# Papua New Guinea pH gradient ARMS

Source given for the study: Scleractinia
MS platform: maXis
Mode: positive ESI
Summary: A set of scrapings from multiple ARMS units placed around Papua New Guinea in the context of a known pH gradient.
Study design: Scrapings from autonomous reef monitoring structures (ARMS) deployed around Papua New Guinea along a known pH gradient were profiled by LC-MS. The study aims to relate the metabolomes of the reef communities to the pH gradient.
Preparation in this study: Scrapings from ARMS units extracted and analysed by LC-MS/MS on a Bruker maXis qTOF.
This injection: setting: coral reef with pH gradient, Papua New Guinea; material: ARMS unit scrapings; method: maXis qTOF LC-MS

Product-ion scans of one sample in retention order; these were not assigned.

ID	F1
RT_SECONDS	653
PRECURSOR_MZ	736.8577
158.9636;0.21
226.9510;1.00
227.9537;0.18
294.9425;0.17
362.9225;0.23
394.9102;0.13
430.9145;0.59
432.9264;0.14
498.9100;0.20
499.9169;0.13
566.8833;0.21
566.9190;0.14
634.9164;0.14
702.8630;0.12

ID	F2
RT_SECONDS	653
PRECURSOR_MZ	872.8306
158.9672;0.34
217.1014;0.16
226.9514;1.00
265.9803;0.18
294.9564;0.18
362.9275;0.30
430.9209;0.62
496.9921;0.17
498.9032;0.40
499.9069;0.16
515.9143;0.15
566.8963;0.35
838.8313;0.19
838.8729;0.17

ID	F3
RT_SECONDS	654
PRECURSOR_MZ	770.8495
158.9625;0.13
226.9499;1.00
227.9516;0.11
243.9361;0.05
294.9352;0.15
362.9246;0.82
363.9305;0.11
430.9138;0.39
432.9174;0.06
498.8897;0.12
623.8459;0.05
624.8604;0.05
634.8593;0.08
702.8607;0.07

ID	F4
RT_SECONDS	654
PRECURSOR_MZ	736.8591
158.9591;0.26
226.9517;1.00
226.9807;0.13
228.9459;0.13
294.9452;0.33
329.0713;0.11
362.9229;0.25
404.9011;0.12
430.9104;0.42
457.0045;0.11
463.2030;0.12
465.2184;0.13
498.9044;0.41
566.8902;0.27

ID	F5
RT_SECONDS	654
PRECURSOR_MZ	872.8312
158.9635;0.12
226.9485;1.00
393.3195;0.12
430.9149;0.48
498.8927;0.27
499.9127;0.12
537.9177;0.15
566.8930;0.18
634.8781;0.14
666.8751;0.12
702.8752;0.12
702.9140;0.13
770.8668;0.13
838.8240;0.12

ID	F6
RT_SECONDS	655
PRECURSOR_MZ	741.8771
158.9647;0.17
200.9486;0.44
226.9483;1.00
242.9208;0.17
265.9588;0.61
333.9414;0.18
336.9236;0.70
362.9215;0.32
401.9330;0.39
404.9250;0.31
430.9052;0.33
502.8717;0.18
583.8903;0.26
702.8560;0.24

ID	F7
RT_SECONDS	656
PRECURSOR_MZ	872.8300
158.9606;0.25
200.9544;0.13
226.9476;1.00
247.2692;0.13
294.9445;0.12
362.9214;0.21
363.9306;0.20
430.9075;0.39
432.9036;0.14
432.9533;0.13
498.8960;0.17
566.8810;0.29
634.8563;0.29
838.8357;0.19

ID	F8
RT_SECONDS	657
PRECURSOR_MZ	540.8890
129.9892;0.11
158.9606;0.17
197.9676;0.12
197.9872;0.12
198.9742;0.13
200.0227;0.15
200.9505;1.00
205.0215;0.14
226.9527;0.29
232.1765;0.14
265.9626;0.22
320.8880;0.12
338.0274;0.18
538.2578;0.14

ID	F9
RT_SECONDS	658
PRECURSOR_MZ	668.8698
158.9662;0.27
200.9511;0.11
226.9500;1.00
227.9669;0.11
354.8947;0.09
362.9250;0.35
430.9156;0.38
432.9155;0.11
498.9159;0.25
561.1381;0.10
566.8884;0.29
567.8762;0.10
571.8813;0.09
634.8730;0.16

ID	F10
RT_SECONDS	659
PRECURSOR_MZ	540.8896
129.9956;0.19
158.9637;0.31
200.9518;1.00
226.9531;0.63
244.9273;0.15
251.1238;0.16
265.9638;0.45
268.9554;0.18
269.9224;0.19
294.9342;0.28
336.9277;0.65
403.1519;0.18
404.9048;0.17
430.9233;0.18

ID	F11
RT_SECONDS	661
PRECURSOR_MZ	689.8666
226.9493;1.00
265.9527;0.28
352.8929;0.42
362.9224;0.44
404.9086;0.20
420.8838;0.51
430.9055;0.29
472.8874;0.21
474.9648;0.25
487.0508;0.23
488.8708;0.23
498.8813;0.20
540.9004;0.34
686.4250;0.35

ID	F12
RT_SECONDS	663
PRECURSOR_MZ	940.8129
226.9491;1.00
362.9259;0.30
365.9406;0.10
419.9099;0.11
420.2404;0.11
430.9232;0.24
556.8694;0.11
566.8782;0.27
608.8588;0.13
667.8141;0.10
702.8752;0.31
838.8654;0.11
880.4078;0.11
920.7909;0.10

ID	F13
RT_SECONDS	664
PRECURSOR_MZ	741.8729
136.1041;0.13
200.9459;0.12
226.9488;1.00
265.9631;0.70
294.9379;0.23
336.9293;0.54
338.2830;0.12
362.9213;0.17
364.9272;0.13
430.9030;0.15
456.8467;0.13
486.9286;0.13
583.8642;0.14
738.6558;0.13

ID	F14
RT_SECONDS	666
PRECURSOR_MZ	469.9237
129.9866;1.00
130.9694;0.12
132.9859;0.26
158.9621;0.14
166.0889;0.13
197.9725;0.10
200.9505;0.23
226.9521;0.13
265.9651;0.13
286.0394;0.13
289.0734;0.15
336.9422;0.08
376.2188;0.13
467.2308;0.15

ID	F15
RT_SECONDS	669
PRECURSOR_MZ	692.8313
129.9891;0.18
150.1253;0.17
158.9631;0.44
197.9785;0.17
216.9160;0.30
226.9496;1.00
249.1074;0.19
265.9557;0.17
336.9271;0.28
362.9185;0.25
363.9243;0.16
430.9115;0.24
492.8356;0.17
494.8700;0.22

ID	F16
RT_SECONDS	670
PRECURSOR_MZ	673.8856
129.9831;0.19
158.9607;0.25
197.9727;0.34
200.9492;0.84
226.9474;1.00
265.9641;0.82
281.2115;0.19
311.9413;0.18
336.9227;0.33
352.9070;0.19
394.2980;0.21
430.9238;0.24
446.8856;0.18
540.9005;0.18

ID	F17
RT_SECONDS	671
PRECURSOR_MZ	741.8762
158.9950;0.20
160.9660;0.21
200.9523;1.00
226.9496;1.00
226.9963;0.22
265.9605;0.55
336.9245;0.92
362.9280;0.55
397.2813;0.21
401.9368;0.30
402.9396;0.29
404.9175;0.52
430.9060;0.29
469.9234;0.20

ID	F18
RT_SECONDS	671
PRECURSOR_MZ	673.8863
129.9889;0.26
158.9630;0.42
200.9528;0.71
216.9276;0.14
226.9516;0.68
265.9587;1.00
266.0279;0.15
310.9278;0.14
336.2812;0.16
336.9282;0.53
362.9228;0.45
404.9155;0.30
430.9191;0.18
498.9145;0.17

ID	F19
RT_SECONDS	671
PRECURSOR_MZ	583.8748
129.9835;0.14
158.9652;0.14
175.9447;0.17
198.1164;0.16
222.1766;0.16
226.9501;1.00
242.9249;0.36
243.9471;0.27
310.0020;0.15
312.9524;0.15
339.2292;0.13
352.9012;0.14
582.2913;0.15
582.3409;0.14

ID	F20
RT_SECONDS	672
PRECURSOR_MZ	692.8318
135.0034;0.14
158.9610;0.13
216.9179;0.29
218.9177;0.21
226.9496;1.00
249.1490;0.14
265.9576;0.22
336.1826;0.15
352.8987;0.17
354.8903;0.23
362.9296;0.27
405.9239;0.14
425.1075;0.13
503.8776;0.14

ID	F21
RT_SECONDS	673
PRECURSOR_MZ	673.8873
129.9878;0.19
158.9651;0.18
200.9529;0.43
226.9503;0.66
244.9888;0.17
260.9467;0.19
265.9621;1.00
270.9741;0.18
336.9290;0.37
362.9324;0.21
401.9371;0.21
404.9148;0.30
437.1827;0.33
576.8780;0.18

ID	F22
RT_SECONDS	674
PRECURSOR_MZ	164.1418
73.1037;0.15
120.0784;0.41
121.0892;0.15
123.8467;0.17
130.0689;0.16
133.9606;0.14
134.0946;0.70
135.1029;1.00
135.9814;0.14
136.1023;0.27
148.1109;0.38
149.1194;0.48
150.1241;0.34
164.1434;0.32

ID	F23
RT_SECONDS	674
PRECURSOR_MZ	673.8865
158.9616;0.62
174.9263;0.17
200.9491;0.48
208.9558;0.17
226.9494;1.00
265.9591;0.70
266.9724;0.48
333.9602;0.19
336.9256;0.43
362.9316;0.29
378.8905;0.17
401.9438;0.31
579.9114;0.18
641.4671;0.21

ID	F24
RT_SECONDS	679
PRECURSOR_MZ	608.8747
158.9812;0.26
172.1265;0.14
174.9637;0.13
200.9697;0.80
205.1807;0.14
226.9739;0.70
242.9567;0.14
265.9892;0.24
266.9890;0.17
268.9798;0.13
336.9654;1.00
378.9392;0.14
405.9530;0.20
583.9303;0.14

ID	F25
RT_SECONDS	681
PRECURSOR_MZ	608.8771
200.9801;0.28
226.9842;0.39
266.0002;0.53
313.0432;0.17
336.9801;1.00
362.9790;0.28
402.0081;0.28
403.0884;0.16
404.9797;0.43
405.9747;0.33
472.9812;0.22
566.9752;0.18
605.5719;0.18
605.6601;0.16

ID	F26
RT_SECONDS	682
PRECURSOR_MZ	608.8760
135.0063;0.21
158.9707;0.22
198.9933;0.18
200.9605;0.73
226.9594;0.86
265.9746;0.51
324.1795;0.18
333.9669;0.18
336.9417;1.00
362.9309;0.19
404.9395;0.53
447.9299;0.19
472.9311;0.21
541.3202;0.20

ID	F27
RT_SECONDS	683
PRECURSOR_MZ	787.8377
158.9685;0.33
226.9613;1.00
242.9366;0.28
265.9778;0.25
362.9430;0.78
378.9222;0.31
379.9271;0.27
381.0249;0.22
430.9371;0.48
432.9394;0.24
447.9320;0.31
464.9562;0.20
498.9186;0.20
741.9189;0.26

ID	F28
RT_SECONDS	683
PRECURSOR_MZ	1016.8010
226.9616;1.00
362.9466;0.43
404.9304;0.19
446.9172;0.28
472.9180;0.32
498.9232;0.26
537.9360;0.19
540.9185;0.29
605.9340;0.23
608.9125;0.62
636.9120;0.20
672.9850;0.26
676.9075;0.28
770.9007;0.21

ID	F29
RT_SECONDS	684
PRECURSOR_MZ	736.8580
158.9648;0.41
173.0812;0.21
226.9501;0.99
271.9855;0.18
294.9366;0.24
296.9877;0.17
362.9279;0.69
430.9131;1.00
498.8974;0.34
566.8896;0.21
576.5007;0.17
634.8835;0.43
694.8357;0.18
702.8655;0.18

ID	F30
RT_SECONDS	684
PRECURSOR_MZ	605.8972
106.9540;0.10
129.9846;0.40
158.9618;0.14
197.9767;0.16
200.9506;1.00
226.9509;0.36
236.1547;0.13
242.0509;0.13
265.9592;0.58
336.9291;0.20
409.3039;0.11
434.8889;0.10
445.3561;0.11
529.3668;0.10

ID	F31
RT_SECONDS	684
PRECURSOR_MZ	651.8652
158.9640;0.29
176.0710;0.19
197.9796;0.15
226.9484;1.00
227.9482;0.15
242.9283;0.33
244.9204;0.14
265.9586;0.21
268.9644;0.15
362.9267;0.14
430.9109;0.23
620.9192;0.25
640.4207;0.15
649.9039;0.18

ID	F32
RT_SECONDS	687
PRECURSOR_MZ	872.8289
90.9765;0.22
226.9515;1.00
227.9553;0.22
294.9419;0.21
362.9248;0.33
430.9126;0.35
442.9622;0.20
566.8897;0.35
583.8797;0.18
598.8682;0.20
671.1727;0.18
696.8638;0.19
770.8360;0.24
838.8426;0.22

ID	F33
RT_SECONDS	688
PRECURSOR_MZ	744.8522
197.9744;0.21
226.9486;1.00
256.9570;0.16
265.9619;0.22
336.9254;0.36
342.2467;0.18
362.9299;0.25
404.9073;0.29
430.9176;0.27
472.9041;0.35
537.9225;0.30
540.8977;0.26
542.9205;0.15
608.8691;0.24

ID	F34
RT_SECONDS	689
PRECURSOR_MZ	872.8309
158.9647;0.25
226.9507;1.00
232.8515;0.20
242.9501;0.19
294.9411;0.23
362.9253;0.47
430.9101;0.86
498.9026;0.43
566.8922;0.40
634.8701;0.23
634.9169;0.18
647.5632;0.19
770.8607;0.27
832.2685;0.24

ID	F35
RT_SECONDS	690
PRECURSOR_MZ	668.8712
158.9630;0.28
226.9505;1.00
227.9527;0.13
294.9405;0.23
362.9261;0.63
364.9335;0.13
430.9138;0.41
431.9256;0.15
472.9106;0.13
498.9088;0.21
499.9037;0.16
566.8907;0.24
567.8915;0.19
634.8749;0.18

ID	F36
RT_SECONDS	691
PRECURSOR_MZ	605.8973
129.9837;0.25
158.9618;0.15
197.9756;0.17
200.9523;1.00
226.9511;0.70
239.9627;0.20
265.9621;0.54
266.9449;0.14
268.9388;0.14
340.2869;0.15
351.0355;0.15
368.0730;0.18
401.9334;0.14
539.3045;0.16

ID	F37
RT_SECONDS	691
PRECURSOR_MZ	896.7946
200.9565;0.18
226.9479;1.00
354.8921;0.20
362.9203;0.51
420.8827;0.62
422.9000;0.22
466.3077;0.23
488.8793;0.18
540.8890;0.24
540.9233;0.19
689.4595;0.18
774.8188;0.24
827.7073;0.29
828.7315;0.29

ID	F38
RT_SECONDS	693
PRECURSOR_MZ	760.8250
200.9494;0.25
216.9208;0.33
218.9214;0.22
226.9497;1.00
336.9362;0.23
354.8963;0.30
362.9278;0.24
419.1470;0.21
420.8879;0.38
422.8835;0.26
430.9184;0.50
432.9203;0.22
570.8575;0.22
646.3985;0.20

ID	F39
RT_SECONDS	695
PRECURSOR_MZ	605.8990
61.0037;0.11
132.9909;0.11
158.9655;0.16
199.9505;0.14
200.9510;1.00
201.9507;0.13
226.9507;0.37
233.1187;0.12
265.9620;0.32
298.9119;0.11
332.1346;0.44
333.9578;0.12
537.3235;0.12
603.4202;0.11

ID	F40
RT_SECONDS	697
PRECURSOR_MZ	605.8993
129.9910;0.25
132.9794;0.13
158.9651;0.23
200.9496;1.00
226.9514;0.50
235.1682;0.13
241.9368;0.22
265.9633;0.38
267.9801;0.15
336.9259;0.29
352.1327;0.15
368.8753;0.15
397.2192;0.16
420.3215;0.16

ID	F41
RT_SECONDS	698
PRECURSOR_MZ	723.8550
158.9553;0.15
226.9492;1.00
243.9405;0.25
265.9607;0.19
336.9247;0.14
363.9189;0.17
401.9379;0.30
430.9198;0.20
540.8865;0.16
547.8232;0.15
566.9039;0.27
608.8632;0.28
608.9078;0.24
653.3133;0.15

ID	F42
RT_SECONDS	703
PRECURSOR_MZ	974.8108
158.9809;0.13
216.9508;0.11
226.9748;0.60
294.9766;0.25
362.9627;0.47
430.9589;1.00
431.9658;0.12
498.9556;0.52
566.9451;0.51
567.9554;0.21
634.9437;0.39
702.9363;0.30
703.9500;0.12
770.9416;0.11

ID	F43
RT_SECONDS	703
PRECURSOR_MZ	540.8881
130.0046;0.23
158.9810;0.42
200.9729;1.00
226.9790;0.41
227.9792;0.32
236.1550;0.17
263.1555;0.16
265.9866;0.63
271.0074;0.20
336.9622;0.62
404.9550;0.23
430.9528;0.29
443.9633;0.16
453.4576;0.16

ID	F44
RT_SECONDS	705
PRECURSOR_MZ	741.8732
158.9590;0.18
200.9486;0.21
226.9516;1.00
243.9453;0.18
264.9344;0.18
265.9581;0.62
268.9477;0.16
336.9250;0.44
362.9196;0.38
401.1492;0.22
401.9373;0.18
404.9154;0.42
472.9095;0.43
544.5085;0.16

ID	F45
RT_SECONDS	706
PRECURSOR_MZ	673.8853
129.9898;0.17
158.9616;0.17
197.9823;0.16
200.9514;0.83
226.9495;1.00
265.9610;0.74
281.1331;0.17
287.1245;0.16
294.9265;0.15
295.9356;0.15
336.9240;0.24
362.9276;0.28
373.9605;0.16
599.8508;0.15

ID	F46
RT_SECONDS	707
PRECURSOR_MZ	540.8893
129.9851;0.35
158.9597;0.18
198.9608;0.18
198.9805;0.19
200.9531;1.00
226.9471;0.46
227.9542;0.32
243.9459;0.18
265.9572;0.18
266.9740;0.19
283.1154;0.17
295.0769;0.18
336.9243;0.18
487.1330;0.20

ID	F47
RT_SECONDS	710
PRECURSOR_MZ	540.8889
129.9883;0.19
158.9623;0.13
197.9737;0.10
200.9516;1.00
226.9495;0.43
232.0558;0.11
242.9246;0.12
265.9573;0.13
298.9214;0.10
327.2120;0.10
336.9277;0.10
378.9104;0.10
475.4446;0.12
537.4789;0.11

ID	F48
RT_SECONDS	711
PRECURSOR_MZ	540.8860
129.9851;0.14
158.9612;0.45
189.0541;0.15
196.0992;0.23
197.9738;0.17
198.9886;0.13
200.9490;1.00
226.9462;0.50
242.9176;0.20
265.9562;0.40
268.9412;0.17
270.9620;0.16
489.7098;0.16
539.3353;0.14

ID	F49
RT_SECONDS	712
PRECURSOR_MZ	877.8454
217.1014;1.00
226.9499;0.41
227.9490;0.19
265.9620;0.47
336.9302;0.16
362.9269;0.32
401.9447;0.14
404.9256;0.16
430.9170;0.55
469.9219;0.14
472.9017;0.25
498.9053;0.15
540.8997;0.21
605.8938;0.24

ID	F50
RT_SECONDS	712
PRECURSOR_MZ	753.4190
218.9266;0.14
226.9526;0.39
401.9473;0.26
430.9129;0.19
469.9343;0.17
472.9159;0.13
532.8591;0.14
685.4385;1.00
685.5159;0.16
686.4412;0.64
687.3304;0.13
687.4326;0.17
710.4071;0.14
711.3726;0.20

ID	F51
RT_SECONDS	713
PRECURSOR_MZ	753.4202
158.9633;0.15
226.9484;0.64
266.9363;0.15
498.9048;0.29
540.8884;0.23
570.8983;0.15
614.9858;0.14
685.4377;1.00
686.4433;0.88
687.4512;0.16
704.5416;0.14
709.3931;0.35
710.3918;0.13
711.3832;0.15

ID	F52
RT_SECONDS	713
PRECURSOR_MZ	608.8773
158.9639;0.30
200.9548;0.43
226.9522;0.50
244.9560;0.16
265.9651;0.43
266.9643;0.28
268.9496;0.16
333.9368;0.18
336.9276;1.00
404.9161;0.43
430.9218;0.22
431.9206;0.19
446.9644;0.17
472.9165;0.19

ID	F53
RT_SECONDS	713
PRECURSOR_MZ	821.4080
156.1383;0.26
226.9508;0.66
336.9241;0.25
362.9309;0.29
411.9800;0.20
430.9093;0.30
529.0264;0.18
563.3338;0.20
566.8852;0.23
605.9161;0.19
685.4416;1.00
686.4416;0.77
686.5041;0.24
687.4581;0.34

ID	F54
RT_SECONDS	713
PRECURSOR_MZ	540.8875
106.9554;0.20
129.9860;0.14
132.9874;0.18
135.0026;0.13
158.9624;0.28
175.9452;0.15
197.9747;0.16
200.9512;1.00
216.9204;0.16
226.9478;0.74
242.9346;0.12
243.9323;0.14
265.9550;0.27
475.3176;0.15

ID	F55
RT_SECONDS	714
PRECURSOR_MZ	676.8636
158.9663;0.28
226.9547;1.00
265.9648;0.28
270.9786;0.23
278.1627;0.17
336.9302;0.61
362.9256;0.38
404.9190;0.60
405.9349;0.17
430.9131;0.49
469.9175;0.38
472.9106;0.29
541.1014;0.21
541.8887;0.17

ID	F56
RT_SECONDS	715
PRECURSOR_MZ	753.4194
158.9611;0.33
226.9582;0.18
265.9553;0.11
362.9296;0.25
378.9260;0.13
430.9173;0.20
469.1818;0.11
685.4343;1.00
686.4359;0.44
687.4401;0.15
709.3705;0.12
710.3706;0.15
711.3900;0.12
713.4131;0.10

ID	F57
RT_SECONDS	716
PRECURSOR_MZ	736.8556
158.9590;0.50
160.9733;0.16
226.9476;1.00
228.9547;0.14
294.9355;0.19
362.9238;0.81
364.9334;0.16
401.1474;0.13
430.9106;0.70
498.8987;0.25
500.0704;0.15
566.8917;0.39
634.8785;0.15
702.8525;0.16

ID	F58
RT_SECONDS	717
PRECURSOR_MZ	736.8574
158.9585;0.30
226.9474;0.77
327.8927;0.12
362.9204;0.64
429.3522;0.12
430.9094;1.00
430.9910;0.15
431.9156;0.12
498.8937;0.30
559.4853;0.13
566.8856;0.22
624.8452;0.13
634.8688;0.35
702.8621;0.21

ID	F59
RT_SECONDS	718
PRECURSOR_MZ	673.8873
158.9588;0.34
197.9737;0.17
200.9485;0.79
226.9469;0.58
265.9582;1.00
266.9649;0.17
333.9437;0.16
336.9354;0.36
362.9175;0.19
369.2065;0.16
399.1237;0.17
404.9058;0.22
422.8859;0.15
437.1858;0.19

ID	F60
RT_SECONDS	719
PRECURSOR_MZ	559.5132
134.1095;0.07
158.9609;0.18
163.1105;0.07
218.9141;0.16
226.9482;0.11
288.1853;0.07
298.9259;0.08
306.1921;0.06
316.1658;0.09
362.9136;0.06
366.9012;0.06
434.8726;0.06
462.3317;0.06
559.5120;1.00
